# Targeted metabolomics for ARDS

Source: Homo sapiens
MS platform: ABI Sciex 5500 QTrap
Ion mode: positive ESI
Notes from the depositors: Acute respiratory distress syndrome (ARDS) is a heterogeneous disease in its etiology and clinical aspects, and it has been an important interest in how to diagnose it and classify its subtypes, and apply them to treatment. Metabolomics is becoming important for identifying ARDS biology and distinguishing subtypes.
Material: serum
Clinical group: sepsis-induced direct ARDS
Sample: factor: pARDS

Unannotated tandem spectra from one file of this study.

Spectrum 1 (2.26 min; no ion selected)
817.7 (50)
816.1 (75)
814.0 (25)
812.3 (75)
808.6 (25)
794.4 (50)
792.3 (50)
787.6 (75)
786.8 (100)
780.8 (75)
774.4 (25)
761.5 (25)
760.7 (75)
760.3 (25)
759.7 (25)
758.8 (50)
758.6 (50)
758.3 (100)
758.1 (25)
731.8 (25)
704.9 (25)
703.9 (25)
703.7 (25)
703.3 (50)
702.5 (25)
650.5 (50)
481.4 (25)

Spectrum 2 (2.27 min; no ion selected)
834.5 (50)
813.8 (25)
812.7 (75)
811.8 (50)
808.9 (25)
808.4 (50)
807.6 (25)
806.6 (25)
806.2 (50)
799.6 (25)
792.4 (25)
787.8 (50)
786.6 (100)
785.7 (50)
782.5 (75)
774.3 (50)
761.9 (75)
760.7 (50)
759.5 (25)
758.7 (100)
758.5 (50)
732.6 (25)
717.3 (25)
703.9 (50)
703.7 (50)
701.1 (25)
455.5 (50)

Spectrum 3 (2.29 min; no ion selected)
813.7 (60)
811.8 (60)
810.8 (40)
807.9 (40)
807.4 (60)
802.8 (40)
799.6 (40)
788.5 (20)
786.8 (20)
783.6 (40)
783.1 (40)
782.6 (40)
769.5 (20)
762.7 (40)
761.6 (40)
760.9 (20)
760.5 (80)
759.6 (100)
759.3 (20)
758.7 (60)
758.5 (60)
745.4 (20)
744.8 (20)
704.1 (20)
703.6 (20)
701.3 (40)
646.4 (40)
506.5 (40)

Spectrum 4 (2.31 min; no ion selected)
825.2 (67)
823.6 (100)
818.7 (67)
811.5 (67)
810.9 (33)
810.7 (100)
802.7 (33)
798.8 (33)
795.9 (33)
792.0 (67)
788.4 (100)
788.0 (33)
786.7 (100)
782.8 (67)
782.6 (33)
775.8 (67)
774.8 (67)
766.2 (67)
762.0 (67)
761.6 (33)
760.0 (67)
759.7 (67)
759.4 (100)
759.0 (33)
758.8 (67)
758.6 (67)
703.5 (67)
516.1 (67)

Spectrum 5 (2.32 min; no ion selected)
834.9 (20)
813.8 (40)
813.2 (40)
812.8 (40)
810.7 (100)
808.4 (20)
806.2 (20)
799.5 (20)
798.5 (80)
787.9 (20)
787.1 (40)
786.5 (40)
784.5 (40)
782.8 (60)
782.4 (60)
775.4 (20)
761.1 (40)
760.9 (60)
760.3 (80)
760.1 (40)
758.7 (20)
758.5 (40)
757.6 (20)
704.9 (20)
703.6 (40)
520.5 (20)

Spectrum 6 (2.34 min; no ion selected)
840.7 (67)
826.7 (33)
826.5 (67)
811.7 (33)
808.6 (67)
807.7 (33)
793.7 (33)
790.0 (33)
787.8 (67)
787.6 (67)
787.4 (33)
782.3 (67)
781.6 (67)
780.6 (100)
759.7 (67)
758.7 (100)
758.4 (33)
703.5 (67)
424.1 (67)

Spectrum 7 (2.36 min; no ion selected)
817.7 (25)
810.2 (25)
808.7 (25)
808.2 (25)
789.8 (50)
788.0 (25)
786.6 (75)
784.6 (25)
782.4 (100)
766.4 (25)
760.9 (25)
760.4 (50)
760.0 (25)
758.7 (50)
756.8 (75)
744.4 (50)
742.4 (75)
731.9 (50)
597.2 (100)
496.6 (25)
486.4 (25)

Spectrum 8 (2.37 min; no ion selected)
834.4 (17)
832.7 (33)
814.6 (33)
812.2 (17)
811.0 (33)
810.4 (50)
809.4 (17)
808.9 (33)
800.6 (17)
787.0 (17)
786.8 (50)
786.6 (17)
785.6 (33)
775.9 (17)
775.5 (17)
772.5 (33)
762.0 (33)
760.8 (17)
759.6 (33)
759.3 (17)
758.8 (100)
756.3 (17)
746.7 (17)
730.7 (50)
704.7 (33)
703.7 (67)
703.5 (50)
549.1 (17)

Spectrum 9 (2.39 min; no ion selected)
868.1 (14)
813.9 (14)
813.7 (14)
813.5 (14)
810.7 (29)
810.4 (14)
786.8 (29)
786.4 (100)
783.3 (57)
782.5 (14)
759.8 (43)
758.9 (14)
758.6 (43)
758.2 (29)
719.6 (14)
702.3 (29)
524.4 (14)

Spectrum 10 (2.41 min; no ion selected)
834.6 (25)
815.9 (75)
814.9 (25)
810.6 (50)
810.4 (50)
809.5 (50)
808.2 (25)
799.1 (50)
786.9 (25)
786.5 (25)
786.2 (75)
783.0 (50)
782.5 (100)
781.9 (25)
774.5 (25)
767.5 (25)
766.4 (50)
758.6 (50)
745.6 (25)
703.7 (25)
577.1 (25)

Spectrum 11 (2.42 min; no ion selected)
835.2 (20)
814.8 (40)
814.6 (60)
811.7 (20)
809.9 (20)
807.9 (20)
788.6 (60)
788.0 (40)
786.7 (20)
786.3 (100)
785.4 (40)
778.4 (20)
760.7 (20)
760.4 (20)
759.8 (20)
759.0 (40)
758.5 (20)
701.8 (40)

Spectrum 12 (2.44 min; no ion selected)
886.9 (25)
833.6 (50)
822.7 (50)
811.9 (50)
788.8 (75)
787.5 (25)
786.1 (50)
783.8 (75)
783.5 (50)
782.9 (50)
782.3 (50)
781.8 (25)
773.4 (25)
761.6 (75)
760.7 (50)
760.2 (25)
760.0 (75)
759.7 (25)
759.5 (25)
758.8 (25)
758.4 (100)
741.5 (50)
